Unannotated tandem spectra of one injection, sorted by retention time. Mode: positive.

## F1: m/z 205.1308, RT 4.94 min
m/e  relative abundance
84.964  0.12
103.051  0.14
105.069  1.00
106.067  0.13
111.122  0.12
112.043  0.13
120.043  0.12
127.012  0.12
129.069  0.12
137.061  0.14

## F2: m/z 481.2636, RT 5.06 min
m/e  relative abundance
172.098  0.14
233.192  0.13
250.068  0.09
254.101  0.19
295.957  0.10
325.300  0.09
352.151  0.11
369.103  0.09
385.067  0.10
481.262  1.00

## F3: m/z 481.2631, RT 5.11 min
m/e  relative abundance
118.068  0.13
158.059  0.10
164.919  0.12
241.131  0.10
258.151  0.10
274.127  0.14
336.149  0.10
352.316  0.10
471.105  0.10
481.265  1.00

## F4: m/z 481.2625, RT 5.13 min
m/e  relative abundance
110.073  0.13
129.108  0.12
155.124  0.12
156.078  0.09
172.095  0.12
191.079  0.10
267.048  0.11
320.140  0.09
355.303  0.09
481.262  1.00

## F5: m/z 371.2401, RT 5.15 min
m/e  relative abundance
84.044  0.08
110.073  0.08
129.104  0.07
172.957  0.08
182.058  0.08
183.089  0.17
225.117  0.07
329.190  0.23
369.294  0.12
371.241  1.00

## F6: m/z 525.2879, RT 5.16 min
m/e  relative abundance
186.956  0.14
204.056  0.12
235.076  0.15
240.149  0.12
248.024  0.11
252.131  0.12
271.095  0.14
359.173  0.12
488.740  0.12
525.287  1.00

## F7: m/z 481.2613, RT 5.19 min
m/e  relative abundance
105.034  0.17
172.097  0.15
199.070  0.19
231.119  0.18
284.271  0.16
289.147  0.16
352.144  0.16
366.899  0.12
374.211  0.17
481.263  1.00

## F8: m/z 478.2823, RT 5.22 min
m/e  relative abundance
105.035  0.61
116.069  0.70
128.071  1.00
129.137  0.66
142.160  0.97
159.091  0.79
173.092  0.74
239.093  0.84
284.266  0.78
303.079  0.67

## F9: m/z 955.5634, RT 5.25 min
m/e  relative abundance
173.093  0.11
230.115  0.12
255.207  0.08
353.222  0.11
542.329  0.13
543.349  0.11
597.406  0.10
612.340  0.08
783.480  0.07
955.564  1.00

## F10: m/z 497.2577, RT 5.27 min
m/e  relative abundance
130.067  1.00
305.175  0.20
346.151  0.21
372.706  0.20
465.741  0.55
474.749  0.73
475.254  0.42
488.254  0.26
495.245  0.22
497.257  0.74

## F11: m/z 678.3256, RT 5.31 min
m/e  relative abundance
183.151  0.88
211.147  0.83
240.043  0.15
258.050  0.41
325.129  1.00
325.240  0.14
326.133  0.26
353.125  0.53
354.128  0.22
527.282  0.14

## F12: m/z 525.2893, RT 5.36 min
m/e  relative abundance
99.989  0.10
102.053  0.10
129.102  0.20
158.077  0.10
295.031  0.12
333.312  0.10
335.174  0.12
338.107  0.12
364.239  0.10
525.286  1.00

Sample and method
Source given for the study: environmental samples
Acquired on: maXis
Preparation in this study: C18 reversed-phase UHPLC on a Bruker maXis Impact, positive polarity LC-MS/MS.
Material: bacterial isolate
Setting: cave
Study: Cave Bacteria Metabolic Profiling
Accession: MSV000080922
